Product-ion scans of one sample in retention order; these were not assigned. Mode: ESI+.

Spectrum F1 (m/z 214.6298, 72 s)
>40%: m/z 130.050	213.113
10-40%: m/z 84.043	101.072	110.071	115.089	130.025	132.102	157.128	213.090

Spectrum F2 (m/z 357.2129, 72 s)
>40%: m/z 242.150
10-40%: m/z 129.100	181.086	209.094	227.102	227.171	243.159	244.157	357.215
<10%: m/z 211.146

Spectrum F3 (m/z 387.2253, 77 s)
>40%: m/z 203.102
10-40%: m/z 129.105	187.105	274.119	385.221	387.223
<10%: m/z 173.129	211.108	272.165	385.102

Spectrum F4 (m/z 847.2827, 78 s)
>40%: m/z 847.291
10-40%: m/z 244.129	328.122	345.162	428.255	474.180	603.255	604.254	749.300	808.005

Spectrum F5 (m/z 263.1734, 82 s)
>40%: m/z 157.134	185.131	244.167
10-40%: m/z 86.089	129.104	147.110	188.069
<10%: m/z 158.136	187.106	244.108

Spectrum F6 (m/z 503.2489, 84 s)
>40%: m/z 187.109	243.109	244.127	503.245
10-40%: m/z 226.081	261.147	344.182	372.157	486.210	500.278

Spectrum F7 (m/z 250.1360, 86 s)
>40%: m/z 104.054	120.083	156.077	219.145	235.119
10-40%: m/z 129.106	178.080	192.069	207.123	220.148

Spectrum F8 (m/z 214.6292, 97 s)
>40%: m/z 130.052	185.127
10-40%: m/z 84.045	115.084	147.073	157.131	166.122	183.147	213.126
<10%: m/z 168.104

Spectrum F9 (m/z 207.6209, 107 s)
>40%: m/z 84.043	130.051	143.122	144.118	171.108
10-40%: m/z 86.101	181.086	190.074	199.075	205.990

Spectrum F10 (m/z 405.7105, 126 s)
>40%: m/z 136.076	244.130	405.710
10-40%: m/z 129.103	147.077	181.096	203.085	245.130	292.128	391.199

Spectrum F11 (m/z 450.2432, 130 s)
>40%: m/z 279.134
10-40%: m/z 280.137	366.200	450.242
<10%: m/z 230.140	253.119	378.201	396.211	432.234	448.230

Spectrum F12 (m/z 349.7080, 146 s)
>40%: m/z 143.118	171.115	217.119	312.191
10-40%: m/z 144.121	171.148	183.149	199.107	211.143	318.164

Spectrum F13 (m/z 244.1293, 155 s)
>40%: m/z 120.081	121.077	130.052	196.065	223.152	225.120	226.070	230.122	233.126	234.167

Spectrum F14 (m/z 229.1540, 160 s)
>40%: m/z 229.151
10-40%: m/z 181.091

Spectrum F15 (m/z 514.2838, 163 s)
>40%: m/z 229.155
10-40%: m/z 217.130	230.158	514.285
<10%: m/z 110.072	155.081	187.108	213.124	231.162	244.131

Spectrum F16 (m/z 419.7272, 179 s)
>40%: m/z 230.113
10-40%: m/z 133.059	183.147	231.097	231.122	244.127	245.131	252.131	337.220	365.221

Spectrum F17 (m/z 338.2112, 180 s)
>40%: m/z 116.073	237.135
10-40%: m/z 110.071	166.061	167.061	211.144	220.105	234.150	251.139	279.146

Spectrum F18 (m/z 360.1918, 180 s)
>40%: m/z 263.136	360.194
10-40%: m/z 217.142	227.172	229.092	229.156	244.120	272.105	358.217	358.262

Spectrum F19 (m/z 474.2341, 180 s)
>40%: m/z 229.154	263.141	331.175	474.235
10-40%: m/z 116.070	194.116	215.138	332.177	359.179	377.180

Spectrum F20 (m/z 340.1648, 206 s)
>40%: m/z 234.123	340.164
10-40%: m/z 235.122	268.076	314.181
<10%: m/z 107.047	206.130	215.083	240.112	307.154

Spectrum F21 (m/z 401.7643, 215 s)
>40%: m/z 229.154	251.146
10-40%: m/z 183.150	221.102	223.154	230.160	234.123	261.134	364.231	376.191

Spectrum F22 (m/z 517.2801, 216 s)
>40%: m/z 116.070	245.112
10-40%: m/z 169.134	171.070	183.148	219.080	229.153	230.114	246.114	461.288

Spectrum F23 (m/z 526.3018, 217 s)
>40%: m/z 229.153	312.171	383.234	395.224	526.304
10-40%: m/z 86.101	215.140	217.134	227.158	245.130

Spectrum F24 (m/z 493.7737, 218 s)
>40%: m/z 116.071	229.155	235.142	263.139
10-40%: m/z 150.066	217.134	254.155	279.137	326.206	491.249

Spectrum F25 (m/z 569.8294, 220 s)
>40%: m/z 229.154	245.114	358.198
10-40%: m/z 171.148	199.144	213.164	217.134	230.115	342.183	344.186

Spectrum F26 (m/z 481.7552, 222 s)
>40%: m/z 120.083	171.111	217.130	223.108	227.104	229.159
10-40%: m/z 116.073	199.107	245.128	326.207

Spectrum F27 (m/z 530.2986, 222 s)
>40%: m/z 215.139	229.154	530.300
10-40%: m/z 230.155	244.129	325.187
<10%: m/z 110.071	155.083	219.145	226.121

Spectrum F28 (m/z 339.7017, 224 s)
>40%: m/z 116.071	212.119	325.202
10-40%: m/z 185.107	195.091	213.121	280.179
<10%: m/z 117.073	223.089	326.202

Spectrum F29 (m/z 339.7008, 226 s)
>40%: m/z 116.072	185.108	212.119
10-40%: m/z 175.131	213.117	215.146	228.186	231.166	233.114	325.196

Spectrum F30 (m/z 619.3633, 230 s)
>40%: m/z 229.156	344.181
10-40%: m/z 217.136	227.104	244.131	245.114	312.229	326.176	342.179	583.327

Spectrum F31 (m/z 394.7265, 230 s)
>40%: m/z 223.144	279.134
10-40%: m/z 194.119	223.091	251.139	269.146	350.207	378.195
<10%: m/z 224.145	229.158

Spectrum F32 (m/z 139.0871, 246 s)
>40%: m/z 139.084
10-40%: m/z 121.076
<10%: m/z 122.077

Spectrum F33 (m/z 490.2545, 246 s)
>40%: m/z 229.155
10-40%: m/z 230.156	263.134	359.153
<10%: m/z 120.074	211.113	230.122	283.173	327.150	360.184

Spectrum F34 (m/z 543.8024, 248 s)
>40%: m/z 116.070
10-40%: m/z 187.111	229.152	234.144	245.110	245.135	284.174	287.180	312.141	392.168

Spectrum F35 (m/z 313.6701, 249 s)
>40%: m/z 116.071	273.134
10-40%: m/z 178.063	200.162	206.057	274.136	301.130	302.131
<10%: m/z 117.073	205.071

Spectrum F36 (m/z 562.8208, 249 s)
>40%: m/z 199.149	229.159	344.183
10-40%: m/z 171.149	199.104	229.115	230.110	335.147	342.189	345.189

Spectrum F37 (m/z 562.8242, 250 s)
>40%: m/z 199.148	229.155	233.136	245.127	344.182
10-40%: m/z 217.123	227.101	326.193	342.178	472.242

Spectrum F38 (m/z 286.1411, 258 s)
>40%: m/z 100.121	110.074	135.121	136.097	214.182	239.207	267.185	269.114	284.286
10-40%: m/z 174.080

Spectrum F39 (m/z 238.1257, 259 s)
>40%: m/z 238.126
10-40%: m/z 163.061

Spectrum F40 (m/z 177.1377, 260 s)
>40%: m/z 177.139
10-40%: m/z 177.093
<10%: m/z 175.968	177.062

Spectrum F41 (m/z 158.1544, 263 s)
>40%: m/z 158.152
10-40%: m/z 102.090

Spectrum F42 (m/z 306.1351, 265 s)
>40%: m/z 228.104	260.127	274.112	286.140
10-40%: m/z 107.088	141.082	224.046	230.077	232.085	304.201

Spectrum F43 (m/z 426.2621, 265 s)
>40%: m/z 215.137
10-40%: m/z 117.098	156.078	184.130	208.097	227.142	230.111	309.174	409.241	426.257

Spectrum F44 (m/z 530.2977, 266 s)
>40%: m/z 229.154
10-40%: m/z 148.059	165.073	228.139	255.036	257.147	279.163	302.127	331.210	399.199

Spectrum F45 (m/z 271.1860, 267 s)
>40%: m/z 271.187
10-40%: m/z 111.086	183.114	211.148	224.998	245.061	246.068
<10%: m/z 133.102	217.164	240.135

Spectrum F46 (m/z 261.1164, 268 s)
>40%: m/z 261.115
10-40%: m/z 107.087	132.103	183.163	188.105	198.123	203.156	239.024	244.195
<10%: m/z 216.070

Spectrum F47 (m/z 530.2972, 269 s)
>40%: m/z 229.155
10-40%: m/z 126.094	171.142	195.089	230.156	255.149	345.191	395.182	419.211	530.298

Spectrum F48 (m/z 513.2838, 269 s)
>40%: m/z 245.115
10-40%: m/z 89.062	171.149	199.144	211.103	230.160	258.110	283.118	286.105	323.119

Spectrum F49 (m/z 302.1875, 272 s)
>40%: m/z 302.187
10-40%: m/z 179.149
<10%: m/z 123.092	177.145	191.090	200.123	278.054	279.049	281.032	300.112

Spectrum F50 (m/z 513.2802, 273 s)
>40%: m/z 245.106
10-40%: m/z 214.120	229.158	242.154	246.125	295.174	342.185	386.138	414.701	455.255

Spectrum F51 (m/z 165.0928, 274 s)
>40%: m/z 148.034
10-40%: m/z 120.894

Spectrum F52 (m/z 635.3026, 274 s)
>40%: m/z 357.180	520.242	635.305
10-40%: m/z 233.130	261.142	264.165	279.126	357.147	492.254	521.241

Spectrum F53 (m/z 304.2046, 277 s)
>40%: m/z 248.137	261.147
10-40%: m/z 110.074	113.060	176.084	194.153	195.035	201.124	250.203	302.099

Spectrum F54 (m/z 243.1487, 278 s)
>40%: m/z 243.148
10-40%: m/z 111.080	118.088	198.134	209.099
<10%: m/z 139.085	197.133	203.036	220.177	226.082

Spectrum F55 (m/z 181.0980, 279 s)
>40%: m/z 109.076	136.100	177.966	179.147

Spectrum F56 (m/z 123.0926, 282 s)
>40%: m/z 123.093
10-40%: m/z 94.067	105.067	117.959

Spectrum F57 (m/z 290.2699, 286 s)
>40%: m/z 290.266
10-40%: m/z 116.066	233.047	251.150
<10%: m/z 95.084	178.135	187.096	223.154	235.200	276.073

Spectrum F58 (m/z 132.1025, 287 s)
>40%: m/z 132.102
10-40%: m/z 88.017

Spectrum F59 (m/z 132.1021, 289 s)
>40%: m/z 86.098	132.102

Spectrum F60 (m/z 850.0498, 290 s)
>40%: m/z 808.000	850.052
10-40%: m/z 236.955	248.913	675.989	809.012
<10%: m/z 183.148	244.153	319.929	583.954

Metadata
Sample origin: Staphylococcus haemolyticus
Acquired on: maXis
Study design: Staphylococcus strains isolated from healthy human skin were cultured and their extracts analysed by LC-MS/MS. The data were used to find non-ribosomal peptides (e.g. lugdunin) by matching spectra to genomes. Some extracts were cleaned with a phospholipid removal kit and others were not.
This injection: medium: Tryptic Soy Broth; extract: methanol; setting: healthy human skin isolate; material: bacterial culture supernatant extract
Dataset: Staphylococcus healthy skin isolates
MassIVE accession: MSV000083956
